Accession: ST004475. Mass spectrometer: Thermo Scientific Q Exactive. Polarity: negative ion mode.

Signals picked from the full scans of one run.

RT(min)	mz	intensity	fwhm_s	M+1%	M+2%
2.98	295.050	8.8e4	6	-	-
2.98	165.056	8.6e4	9	-	-
2.98	216.041	5.3e4	8	-	-
2.98	105.046	3.7e4	20	-	-
2.98	303.029	3.5e4	8	-	-
2.99	234.976	8.8e4	30	-	-
2.99	83.001	6.0e4	7	-	-
2.99	215.052	4.6e4	27	-	-
2.99	153.031	4.0e4	33	-	-
2.99	120.987	4.0e4	7	-	-
2.99	157.037	4.0e4	5	-	-
2.99	347.171	3.7e4	23	-	-
2.99	341.076	3.5e4	7	-	-
3.00	185.118	9.2e4	77	-	-
3.00	161.036	4.2e4	15	-	-
3.00	236.971	4.1e4	26	-	-
3.01	79.957	1.6e5	3	-	-
3.01	143.916	8.3e4	24	-	-
3.01	124.905	3.6e4	31	-	-
3.02	130.135	2.6e5	6	-	-
3.02	141.071	2.3e5	10	-	-
3.02	349.187	3.3e4	19	-	-
3.03	208.985	2.9e5	5	-	-
3.03	322.069	1.5e5	8	-	-
3.03	271.228	4.3e4	31	-	-
3.04	254.015	2.2e5	24	-	-
3.04	99.926	1.0e5	26	-	-
3.04	182.922	4.6e4	6	-	-
3.04	253.217	3.9e4	60	-	-
3.04	227.129	3.8e4	21	-	-
3.07	229.144	4.1e4	16	-	-
3.08	384.088	2.6e5	9	-	-
3.08	319.094	1.9e5	11	-	-
3.08	131.084	1.1e5	9	-	-
3.08	215.104	9.1e4	7	-	-
3.08	102.020	8.2e4	32	-	-
3.08	497.172	7.6e4	7	-	-
3.08	213.077	6.9e4	60	-	-
3.08	110.025	6.5e4	35	-	-
3.08	181.029	5.6e4	6	-	-
3.08	120.987	5.1e4	21	-	-
3.08	84.022	4.3e4	31	-	-
3.08	531.084	3.5e4	4	-	-
3.09	349.080	2.0e5	7	-	-
3.09	279.094	8.0e4	7	-	-
3.09	250.068	6.5e4	5	-	-
3.09	286.141	6.3e4	5	-	-
3.09	215.129	4.8e4	12	-	-
3.09	123.858	3.9e4	28	-	-
3.09	153.092	3.4e4	10	-	-
3.09	227.092	3.3e4	19	-	-
3.10	185.022	3.8e5	6	-	-
3.10	105.019	2.7e5	9	-	-
3.10	259.073	1.8e5	13	-	-
3.10	144.030	1.8e5	9	-	-
3.10	231.087	1.6e5	24	-	-
3.10	184.958	1.6e5	6	-	-
3.10	74.024	1.5e5	16	-	-
3.10	181.014	1.3e5	6	-	-
3.10	360.071	1.3e5	8	-	-
3.10	238.088	1.1e5	5	-	-
3.10	191.020	1.1e5	22	-	-
3.10	238.091	1.0e5	5	-	-
3.10	173.093	1.0e5	6	-	-
3.10	149.045	9.5e4	9	-	-
3.10	199.038	7.9e4	6	-	-
3.10	229.108	7.6e4	12	-	-
3.10	180.981	7.5e4	8	-	-
3.10	133.014	5.7e4	11	-	-
3.10	149.061	5.4e4	117	-	-
3.10	156.030	4.8e4	6	-	-
3.10	145.062	4.8e4	9	-	-
3.10	454.197	4.7e4	2	-	-
3.10	127.051	4.2e4	12	-	-
3.10	158.020	4.1e4	9	-	-
3.10	201.088	4.1e4	10	-	-
3.10	139.015	3.8e4	47	-	-
3.10	163.061	3.6e4	14	-	-
3.11	122.976	3.3e5	9	-	-
3.11	171.066	3.1e5	9	9	-
3.11	99.006	2.9e5	16	-	-
3.11	252.055	2.9e5	6	-	-
3.11	71.013	2.5e5	9	-	-
3.11	125.007	2.4e5	6	-	-
3.11	206.010	2.3e5	12	-	-
3.11	350.109	1.7e5	8	-	-
3.11	278.070	1.5e5	6	-	-
3.11	173.057	1.5e5	8	-	-
3.11	112.041	1.2e5	69	-	-
3.11	201.113	1.2e5	11	-	-
3.11	150.023	1.1e5	8	-	-
3.11	215.056	1.1e5	7	-	-
3.11	263.113	1.1e5	8	-	-
3.11	201.040	1.0e5	6	-	-
3.11	221.067	1.0e5	8	-	-
3.11	299.092	9.9e4	5	-	-
3.11	93.035	9.7e4	134	-	-
3.11	475.190	9.6e4	5	-	-
3.11	179.056	9.4e4	7	-	-
3.11	199.061	8.3e4	7	-	-
3.11	249.098	8.1e4	8	-	-
3.11	231.081	7.3e4	6	-	-
3.11	262.003	7.1e4	5	-	-
3.11	168.981	7.0e4	5	-	-
3.11	157.014	6.5e4	6	-	-
3.11	179.035	6.3e4	10	-	-
3.11	250.039	6.1e4	6	-	-
3.11	215.067	6.1e4	5	-	-
3.11	182.997	5.9e4	7	-	-
3.11	177.040	5.8e4	11	-	-
3.11	235.082	5.6e4	9	-	-
3.11	81.953	5.6e4	8	-	-
3.11	257.103	4.9e4	35	-	-
3.11	196.073	4.8e4	11	-	-
3.11	276.054	4.7e4	5	-	-
3.11	208.054	4.6e4	5	-	-
3.11	245.066	4.6e4	7	-	-
3.11	333.043	4.5e4	4	-	-
3.11	230.103	4.5e4	18	-	-
3.11	243.087	4.3e4	5	-	-
3.11	227.937	4.0e4	5	-	-
3.11	139.051	3.9e4	9	-	-
3.11	233.067	3.8e4	5	-	-
3.11	111.947	3.6e4	5	-	-
3.11	113.036	3.6e4	9	-	-
3.11	167.046	3.3e4	5	-	-
3.12	96.960	2.9e5	8	-	-
3.12	238.039	2.6e5	6	-	-
3.12	219.087	2.5e5	8	-	-
3.12	114.936	2.4e5	19	-	-
3.12	249.022	2.4e5	5	-	-
3.12	154.966	1.7e5	5	-	-
3.12	203.092	1.4e5	15	-	-
3.12	127.077	1.3e5	8	-	-
3.12	527.134	1.2e5	6	-	-
3.12	217.108	1.1e5	19	-	-
3.12	106.981	1.1e5	10	-	-
3.12	245.103	1.0e5	47	-	-
3.12	207.956	9.2e4	5	-	-
3.12	200.020	8.6e4	6	-	-
3.12	136.991	6.3e4	69	-	-
3.12	247.082	5.9e4	11	-	-
3.12	108.029	4.7e4	8	-	-
3.12	200.986	4.5e4	5	-	-
3.12	194.960	4.4e4	3	-	-
3.12	319.140	4.2e4	17	-	-
3.12	144.992	4.0e4	59	-	-
3.12	167.002	3.7e4	5	-	-
3.12	217.035	3.5e4	4	-	-
3.13	187.061	3.6e5	9	9	-
3.13	265.083	2.4e5	7	11	-
3.13	157.051	1.9e5	25	-	-
3.13	217.072	1.2e5	10	-	-
3.13	203.056	1.0e5	12	-	-
3.13	124.991	9.9e4	7	-	-
3.13	143.035	9.3e4	27	-	-
3.13	209.012	9.1e4	7	-	-
3.13	191.056	7.3e4	16	-	-
3.13	261.098	7.3e4	9	-	-
3.13	182.046	6.6e4	7	-	-
3.13	229.072	4.9e4	10	-	-
3.13	153.990	4.9e4	6	-	-
3.13	239.023	4.6e4	5	-	-
3.13	185.045	4.6e4	19	-	-
3.13	231.124	4.4e4	32	-	-
3.13	273.098	4.0e4	15	-	-
3.13	164.000	3.8e4	10	-	-
3.14	144.958	1.2e5	8	-	-
3.14	125.004	9.4e4	8	-	-
3.14	166.018	6.2e4	7	-	-
3.14	228.088	3.5e4	6	-	-
3.15	143.071	3.3e5	194	8	-
3.15	123.964	2.6e5	8	-	-
3.15	189.077	2.1e5	10	-	-
3.15	236.976	9.2e4	6	-	-
3.15	147.030	8.4e4	40	-	-
3.15	154.982	7.8e4	7	-	-
3.15	197.082	3.5e4	63	-	-
3.16	201.077	2.2e5	15	-	-
3.16	138.971	1.1e5	23	-	-
3.16	80.965	6.8e4	8	-	-
3.16	135.895	6.2e4	13	-	-
3.16	121.972	6.0e4	11	-	-
3.16	225.023	5.2e4	2	-	-
3.16	349.038	4.1e4	6	-	-
3.16	174.085	3.4e4	9	-	-
3.17	173.045	2.4e5	28	-	-
3.17	136.892	2.1e5	9	-	-
3.17	210.008	7.8e4	6	-	-
3.17	371.020	5.9e4	6	-	-
3.17	247.119	4.4e4	49	-	-
3.18	96.046	1.6e5	11	-	-
3.18	246.005	9.8e4	6	-	-
3.18	182.009	7.5e4	14	-	-
3.18	183.066	6.6e4	96	-	-
3.18	194.997	5.4e4	6	-	-
3.18	152.035	5.3e4	142	-	-
3.18	95.980	4.9e4	19	-	-
3.18	307.140	4.3e4	46	-	-
3.18	268.050	3.5e4	9	-	-
3.18	123.045	3.4e4	61	-	-
3.18	115.921	3.4e4	46	-	-
3.19	115.077	2.5e5	88	-	-
3.19	184.025	1.8e5	8	-	-
3.19	158.009	1.7e5	8	-	-
3.19	220.028	6.9e4	8	-	-
3.19	86.025	6.1e4	28	-	-
3.19	229.992	6.1e4	7	-	-
3.19	110.036	4.1e4	97	-	-
3.19	223.028	3.6e4	5	-	-
3.20	253.086	3.7e5	15	10	-
3.20	140.035	2.8e5	9	-	-
3.20	114.020	9.6e4	50	-	-
3.20	76.970	5.5e4	31	-	-
3.20	84.022	4.1e4	55	-	-
3.20	292.011	3.9e4	4	-	-
3.20	163.076	3.3e4	74	-	-
3.20	113.989	3.3e4	106	-	-
3.21	175.061	3.1e5	15	-	-
3.21	254.034	1.1e5	14	-	-
3.21	94.030	1.0e5	21	-	-
3.21	227.202	9.8e4	79	-	-
3.21	275.114	6.2e4	37	-	-
3.21	227.129	4.1e4	34	-	-
3.21	269.139	3.7e4	47	-	-
3.22	202.072	1.1e5	14	-	-
3.22	166.996	6.4e4	6	-	-
3.22	105.046	3.9e4	119	-	-
3.22	118.023	4.2e4	22	-	-
3.23	156.998	9.0e4	68	-	-
3.24	297.153	2.5e5	41	-	-
3.24	293.176	1.6e5	106	21	-
3.24	281.248	1.1e5	64	-	-
3.24	167.071	5.1e4	138	-	-
3.24	402.359	4.3e4	60	-	-
3.24	188.046	4.3e4	12	-	-
3.24	80.917	4.2e4	67	-	-
3.24	519.347	3.6e4	40	-	-
3.25	131.084	2.5e5	35	-	-
3.25	151.040	1.8e5	185	-	-
3.25	226.075	1.3e5	23	-	-
3.25	269.212	7.5e4	114	-	-
3.25	198.954	5.0e4	33	-	-
3.25	162.049	4.9e4	17	-	-
3.25	177.092	4.8e4	96	-	-
3.25	213.186	4.6e4	91	-	-
3.25	151.061	4.5e4	113	-	-
3.25	315.181	4.1e4	45	-	-
3.26	82.030	1.6e5	66	-	-
3.26	196.011	5.6e4	27	-	-
3.26	100.040	4.3e4	34	-	-
3.26	130.957	4.1e4	20	-	-
3.26	92.928	3.9e4	14	-	-
3.27	106.041	1.7e5	5	-	-
3.27	181.966	9.0e4	39	-	-
3.27	348.087	8.8e4	22	-	-
3.27	119.947	6.3e4	24	-	-
3.27	158.072	3.6e4	122	-	-
3.27	260.122	3.4e4	33	-	-
3.28	114.936	2.4e5	6	-	-
3.28	391.197	4.8e4	33	-	-
3.28	283.164	4.3e4	19	-	-
3.28	295.264	3.6e4	42	-	-
3.28	176.984	3.5e4	38	-	-
3.29	171.139	2.0e5	93	14	-
3.29	131.071	2.0e5	54	-	-
3.29	87.045	1.8e5	67	-	-
3.29	132.094	1.2e5	32	-	-
3.29	339.200	7.3e4	38	-	-
3.29	271.228	5.1e4	35	-	-
3.30	301.217	8.7e4	35	-	-
3.30	287.150	4.2e4	33	-	-
3.30	313.165	3.4e4	36	-	-
3.31	99.045	1.5e5	40	-	-
3.31	299.202	9.3e4	43	-	-
3.31	233.155	7.9e4	179	-	-
3.31	242.078	6.2e4	20	-	-
3.31	141.092	4.3e4	58	-	-
3.31	139.020	4.3e4	46	-	-
3.32	83.001	5.4e4	15	-	-
3.32	83.049	5.2e4	17	-	-
3.32	72.009	3.3e4	73	-	-
3.33	156.001	1.4e5	70	-	-
3.33	243.124	8.7e4	135	-	-
3.33	297.243	8.2e4	56	-	-
3.33	170.080	4.2e4	30	-	-
3.33	375.202	3.8e4	34	-	-
3.34	116.929	3.7e5	80	-	-
3.34	312.172	1.2e5	29	-	-
3.34	326.188	8.1e4	40	-	-
3.34	213.094	6.4e4	30	-	-
3.34	211.134	5.7e4	107	-	-
3.34	236.096	5.0e4	31	-	-
3.34	298.156	4.8e4	32	-	-
3.34	255.197	4.3e4	28	-	-
3.34	192.105	3.4e4	28	-	-
3.35	199.170	2.4e5	80	-	-
3.35	101.061	1.9e5	71	-	-
3.35	430.390	7.9e4	44	-	-
3.35	199.134	6.5e4	57	-	-
3.35	142.998	6.2e4	8	-	-
3.35	194.906	4.5e4	26	-	-
3.36	157.123	3.4e5	79	-	-
3.36	132.092	2.7e5	34	9	-
3.36	126.056	1.8e5	177	-	-
3.37	180.034	6.5e4	28	-	-
3.37	110.976	3.5e4	46	-	-
3.38	140.994	4.5e4	32	-	-
3.38	277.084	3.4e4	29	-	-
3.39	114.936	2.2e5	6	-	-
3.39	241.217	5.8e4	66	-	-
3.40	200.174	3.6e4	71	-	-
3.41	161.936	5.1e4	64	-	-
3.41	129.075	4.0e4	31	-	-
3.42	460.330	3.7e4	34	-	-
3.44	166.984	3.5e4	64	-	-
3.45	362.106	4.2e4	25	-	-
3.45	191.108	3.5e4	60	-	-
3.46	143.108	2.4e5	89	-	-
3.46	158.127	4.4e4	59	-	-
3.46	294.094	3.6e4	30	-	-
3.48	185.155	6.2e4	87	-	-
3.48	142.998	4.6e4	5	-	-
3.49	131.139	4.4e4	22	-	-
3.49	142.925	3.8e4	31	-	-
3.50	205.160	6.1e4	56	-	-
3.51	230.047	9.9e4	27	-	-
3.51	181.135	7.4e4	77	-	-
3.52	141.071	1.6e5	13	-	-
3.52	282.084	3.9e4	24	-	-
3.56	140.963	1.7e5	3	-	-
3.56	123.963	1.1e5	3	-	-
3.57	117.929	4.7e4	34	-	-
3.57	142.998	4.5e4	15	-	-
3.60	114.936	2.2e5	33	-	-
3.60	141.071	1.6e5	5	-	-
3.60	124.052	1.3e5	5	-	-
3.60	164.058	1.1e5	17	-	-
3.61	269.249	3.6e4	40	-	-
3.62	250.145	4.6e4	86	-	-
3.64	129.092	1.1e5	83	-	-
3.64	182.921	3.6e4	11	-	-
3.66	120.035	1.6e5	149	-	-
3.68	130.041	2.9e5	4	-	-
3.70	165.034	2.5e5	30	-	-
3.72	130.135	3.4e5	5	-	-
3.74	181.009	4.2e4	43	-	-
3.76	140.964	1.6e5	8	-	-
3.76	83.050	5.2e4	9	-	-
3.76	311.975	3.4e4	17	-	-
3.77	187.107	3.8e4	69	-	-
3.80	164.000	4.9e4	12	-	-
3.82	141.070	1.9e5	7	-	-
3.84	105.019	4.8e4	6	-	-
3.85	418.001	1.1e5	17	-	-
3.85	273.000	8.1e4	17	-	-
3.85	543.015	4.8e4	9	-	-
3.85	142.998	3.7e4	5	-	-
3.86	499.051	4.2e4	9	-	-
3.87	103.004	2.2e5	44	-	-
3.88	150.023	1.8e5	11	-	-
3.88	130.135	1.6e5	6	-	-
3.88	81.953	6.6e4	14	-	-
3.88	521.033	5.9e4	9	-	-
3.89	125.007	3.1e5	14	-	-
3.89	106.981	1.1e5	14	-	-
3.89	111.947	4.1e4	15	-	-
3.91	164.035	3.7e5	43	-	-
3.91	137.987	4.2e4	14	-	-
3.91	564.997	4.1e4	12	-	-
3.91	187.003	3.8e4	18	-	-
3.91	119.934	3.5e4	16	-	-
3.92	124.991	1.5e5	15	-	-
3.92	122.025	9.5e4	71	-	-
3.92	83.049	3.8e4	4	-	-
3.92	125.014	3.8e4	17	-	-
3.93	125.004	1.4e5	14	-	-
3.93	119.050	9.8e4	30	-	-
3.93	187.072	4.8e4	15	-	-
3.95	208.025	6.3e4	36	-	-
3.96	124.051	3.6e5	3	-	-
3.96	141.070	2.3e5	16	-	-
3.96	123.964	6.7e4	7	-	-
3.96	177.096	3.9e4	25	-	-
3.97	186.104	2.5e5	179	-	-
3.97	211.000	1.8e5	39	-	-
3.97	262.070	1.0e5	41	-	-
3.97	225.052	4.4e4	43	-	-
3.98	123.963	3.5e5	4	-	-
3.98	138.020	3.3e5	178	-	-
3.98	310.997	5.5e4	32	-	-
3.98	206.942	5.4e4	106	-	-
3.98	124.051	2.7e5	8	-	-
3.98	96.960	4.2e4	7	-	-
3.99	83.001	4.5e4	5	-	-
4.00	148.906	8.2e4	34	-	-
4.01	180.145	3.9e4	8	-	-
4.03	130.040	8.1e4	7	-	-
4.06	163.040	8.5e4	46	-	-
4.06	327.063	7.5e4	27	-	-
